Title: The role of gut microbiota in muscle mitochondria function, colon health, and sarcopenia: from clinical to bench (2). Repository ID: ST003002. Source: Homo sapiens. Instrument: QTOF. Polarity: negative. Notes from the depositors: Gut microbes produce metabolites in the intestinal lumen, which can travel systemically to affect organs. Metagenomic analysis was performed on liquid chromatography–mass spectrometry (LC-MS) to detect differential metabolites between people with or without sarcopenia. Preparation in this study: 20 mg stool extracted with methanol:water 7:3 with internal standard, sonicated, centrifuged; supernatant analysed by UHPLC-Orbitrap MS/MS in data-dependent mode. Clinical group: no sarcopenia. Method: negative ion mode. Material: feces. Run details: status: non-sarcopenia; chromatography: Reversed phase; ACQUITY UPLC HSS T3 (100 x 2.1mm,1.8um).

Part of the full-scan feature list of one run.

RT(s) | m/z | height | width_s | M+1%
162 | 325.007 | 2.2e3 | 3 | 13
162 | 157.087 | 1.4e4 | 2 | 8
162 | 239.103 | 1.7e3 | 3 | -
166 | 243.171 | 2.0e3 | 4 | -
170 | 223.064 | 1.5e3 | 4 | -
172 | 571.184 | 2.8e3 | 3 | 24
173 | 219.847 | 3.5e3 | 98 | -
173 | 257.819 | 2.2e3 | 71 | -
173 | 345.148 | 1.5e3 | 3 | -
174 | 221.845 | 2.2e3 | 97 | -
174 | 255.822 | 2.0e3 | 75 | -
174 | 295.082 | 1.8e3 | 3 | 17
176 | 215.083 | 2.0e3 | 3 | -
177 | 206.047 | 2.9e5 | 3 | 6
177 | 411.083 | 4.2e3 | 3 | 22
177 | 147.033 | 3.2e3 | 3 | -
177 | 269.041 | 2.5e3 | 3 | 13
177 | 162.056 | 5.0e4 | 3 | 6
177 | 160.041 | 1.4e4 | 3 | 10
177 | 366.887 | 5.5e3 | 3 | 15
177 | 188.036 | 2.9e3 | 3 | -
177 | 413.098 | 2.9e3 | 2 | -
177 | 134.062 | 2.0e3 | 3 | -
177 | 251.031 | 1.7e3 | 3 | -
177 | 370.881 | 1.6e3 | 3 | -
179 | 273.033 | 1.8e3 | 3 | -
181 | 363.072 | 2.4e3 | 4 | 14
182 | 183.083 | 7.1e4 | 3 | 6
182 | 233.085 | 5.5e3 | 3 | 10
182 | 345.921 | 2.5e3 | 3 | 13
182 | 139.092 | 5.0e3 | 3 | 9
182 | 343.923 | 2.6e3 | 3 | -
182 | 182.076 | 1.6e3 | 3 | -
184 | 437.109 | 2.3e3 | 4 | 27
185 | 289.071 | 1.4e4 | 3 | 15
185 | 229.098 | 8.2e3 | 3 | 13
185 | 159.066 | 3.5e3 | 3 | -
185 | 325.048 | 2.5e3 | 3 | 16
185 | 87.046 | 2.8e4 | 3 | 3
186 | 421.113 | 2.5e3 | 3 | 23
190 | 463.134 | 1.5e3 | 4 | 21
192 | 143.865 | 2.1e3 | 53 | -
193 | 439.123 | 2.8e3 | 3 | 25
195 | 285.171 | 2.6e4 | 3 | 11
195 | 321.147 | 4.3e3 | 3 | 13
195 | 348.165 | 2.3e3 | 3 | -
195 | 448.009 | 1.8e3 | 3 | -
195 | 446.011 | 1.6e3 | 3 | -
196 | 305.069 | 5.0e3 | 3 | 12
196 | 141.868 | 3.8e3 | 52 | -
197 | 319.082 | 2.9e3 | 3 | 16
198 | 349.092 | 4.1e3 | 3 | 21
198 | 217.108 | 1.9e3 | 3 | -
200 | 207.067 | 9.7e4 | 3 | 7
200 | 367.907 | 8.3e3 | 3 | 14
200 | 371.901 | 2.2e3 | 3 | 17
200 | 540.003 | 1.4e3 | 3 | -
200 | 162.839 | 5.9e3 | 97 | -
200 | 163.076 | 2.4e3 | 3 | -
200 | 415.139 | 2.1e3 | 2 | -
200 | 252.051 | 1.8e3 | 3 | -
201 | 160.842 | 6.4e3 | 165 | -
201 | 159.066 | 3.6e3 | 3 | -
201 | 222.077 | 5.0e3 | 3 | 10
201 | 139.040 | 2.1e3 | 3 | -
201 | 121.029 | 2.0e3 | 3 | -
201 | 93.035 | 1.7e3 | 3 | -
201 | 151.040 | 1.6e3 | 3 | -
202 | 107.051 | 3.4e4 | 3 | 5
202 | 311.881 | 3.0e3 | 3 | -
202 | 313.878 | 2.5e3 | 3 | -
202 | 164.837 | 1.7e3 | 166 | -
202 | 377.135 | 2.8e3 | 3 | -
202 | 317.138 | 1.8e3 | 3 | -
204 | 299.149 | 5.4e3 | 3 | 12
204 | 362.145 | 2.5e3 | 3 | 16
207 | 331.119 | 1.6e3 | 3 | 26
208 | 209.083 | 2.7e3 | 3 | -
209 | 247.118 | 1.7e3 | 4 | -
210 | 232.059 | 1.7e3 | 6 | -
210 | 374.123 | 1.6e3 | 4 | 27
211 | 190.051 | 2.8e4 | 3 | 9
211 | 243.124 | 2.0e3 | 3 | -
211 | 144.045 | 1.7e3 | 3 | -
212 | 146.062 | 1.2e4 | 3 | 9
212 | 239.093 | 2.7e3 | 3 | 16
213 | 285.099 | 1.9e3 | 3 | -
214 | 209.046 | 1.5e3 | 10 | -
215 | 159.066 | 1.5e4 | 3 | 5
215 | 115.077 | 3.6e3 | 3 | -
216 | 285.171 | 2.5e3 | 3 | 13
216 | 119.053 | 1.4e3 | 23 | -
218 | 361.140 | 1.7e3 | 3 | 20
219 | 145.087 | 2.5e3 | 22 | -
219 | 207.066 | 6.4e3 | 3 | 10
219 | 323.161 | 2.5e3 | 3 | -
219 | 331.931 | 2.4e3 | 3 | -
220 | 321.145 | 2.2e3 | 3 | -
221 | 379.179 | 8.7e3 | 3 | 17
222 | 227.129 | 3.7e3 | 3 | 13
222 | 241.108 | 3.7e4 | 3 | 8
222 | 181.087 | 3.3e3 | 3 | -
222 | 365.972 | 1.8e3 | 3 | -
222 | 403.946 | 1.5e3 | 3 | -
222 | 401.949 | 1.5e3 | 3 | -
224 | 355.104 | 4.3e3 | 3 | 16
226 | 327.087 | 5.0e3 | 4 | 18
226 | 173.082 | 1.1e4 | 3 | 7
226 | 311.150 | 5.3e3 | 3 | 14
228 | 255.822 | 2.8e3 | 30 | -
229 | 219.846 | 4.2e3 | 30 | -
230 | 361.093 | 1.5e3 | 7 | -
232 | 301.166 | 2.1e4 | 2 | 12
232 | 373.917 | 2.3e3 | 4 | 15
232 | 195.066 | 2.2e3 | 3 | -
232 | 361.222 | 2.0e3 | 5 | -
232 | 361.129 | 1.9e3 | 3 | -
232 | 209.082 | 1.9e5 | 3 | 7
232 | 419.170 | 1.8e4 | 2 | 18
232 | 369.923 | 9.6e3 | 3 | 10
232 | 245.058 | 2.7e3 | 3 | 16
232 | 165.092 | 2.4e3 | 3 | -
232 | 333.946 | 2.3e3 | 4 | 15
232 | 123.082 | 2.1e3 | 3 | -
232 | 231.064 | 2.0e3 | 4 | -
233 | 254.067 | 5.1e3 | 3 | 14
233 | 347.113 | 3.1e3 | 3 | 23
233 | 423.128 | 2.2e3 | 3 | 22
233 | 441.157 | 1.8e3 | 3 | 32
234 | 309.134 | 2.5e3 | 6 | -
236 | 402.155 | 1.5e4 | 4 | 19
236 | 165.056 | 8.4e3 | 3 | 10
236 | 385.092 | 4.5e3 | 3 | 17
236 | 465.150 | 3.4e3 | 4 | 22
236 | 341.103 | 3.2e3 | 3 | 22
237 | 438.131 | 2.2e3 | 5 | 23
238 | 257.819 | 2.7e3 | 10 | -
239 | 221.843 | 2.6e3 | 10 | -
240 | 323.161 | 6.8e3 | 3 | 14
240 | 359.137 | 1.6e3 | 3 | -
240 | 98.067 | 8.3e4 | 3 | 4
240 | 156.072 | 4.7e4 | 3 | 7
240 | 112.082 | 5.5e3 | 3 | 8
240 | 97.060 | 2.6e3 | 3 | -
240 | 236.093 | 2.2e3 | 3 | -
241 | 155.065 | 1.5e3 | 3 | -
241 | 365.079 | 1.9e3 | 3 | 28
242 | 392.098 | 7.4e3 | 3 | 20
242 | 329.102 | 6.0e3 | 3 | 20
242 | 193.050 | 5.2e3 | 3 | 12
242 | 455.097 | 4.0e3 | 3 | 27
242 | 553.174 | 1.6e3 | 3 | 25
244 | 220.061 | 1.1e4 | 3 | 10
244 | 144.045 | 4.3e3 | 4 | 12
244 | 328.931 | 4.2e3 | 4 | 17
244 | 409.139 | 2.8e3 | 3 | 24
244 | 128.051 | 2.6e3 | 3 | 14
244 | 186.056 | 1.6e3 | 4 | -
244 | 130.066 | 1.6e3 | 4 | -
244 | 174.056 | 1.5e3 | 3 | -
245 | 204.067 | 1.5e5 | 3 | 7
245 | 158.061 | 9.8e3 | 3 | 10
245 | 116.051 | 2.7e3 | 3 | -
245 | 125.874 | 2.0e3 | 4 | -
245 | 142.066 | 1.5e3 | 4 | -
245 | 249.051 | 1.5e3 | 3 | -
245 | 127.871 | 1.5e3 | 4 | -
245 | 295.097 | 2.2e3 | 3 | 19
246 | 403.103 | 1.8e3 | 3 | -
247 | 101.061 | 4.2e4 | 3 | 4
247 | 518.275 | 1.8e3 | 3 | 32
248 | 335.161 | 1.7e3 | 6 | -
250 | 367.211 | 1.7e3 | 3 | -
251 | 141.868 | 2.8e3 | 30 | -
253 | 301.144 | 3.2e3 | 3 | 19
254 | 455.097 | 2.5e3 | 5 | -
255 | 307.166 | 1.9e3 | 4 | -
256 | 101.061 | 3.8e4 | 3 | 4
256 | 828.390 | 1.5e3 | 3 | 37
257 | 315.123 | 9.7e3 | 3 | 15
257 | 378.118 | 1.4e3 | 3 | 19
259 | 635.307 | 5.0e3 | 3 | 36
259 | 243.030 | 1.6e3 | 8 | -
260 | 165.072 | 1.7e4 | 3 | 7
260 | 121.082 | 1.3e4 | 3 | 7
261 | 411.111 | 3.0e3 | 3 | 22
262 | 307.166 | 2.1e3 | 3 | -
262 | 323.113 | 1.7e3 | 3 | -
263 | 475.233 | 4.8e3 | 3 | 20
263 | 157.087 | 1.6e3 | 32 | -
265 | 235.000 | 2.1e4 | 3 | 10
265 | 278.990 | 1.7e4 | 3 | 12
265 | 174.997 | 4.0e3 | 3 | 10
265 | 245.139 | 3.6e3 | 3 | 12
265 | 150.002 | 2.0e3 | 3 | -
265 | 187.098 | 3.1e4 | 3 | 7
265 | 125.097 | 2.5e3 | 3 | -
265 | 343.212 | 2.0e3 | 7 | 20
267 | 337.176 | 7.4e3 | 3 | 14
267 | 261.161 | 6.5e3 | 3 | 13
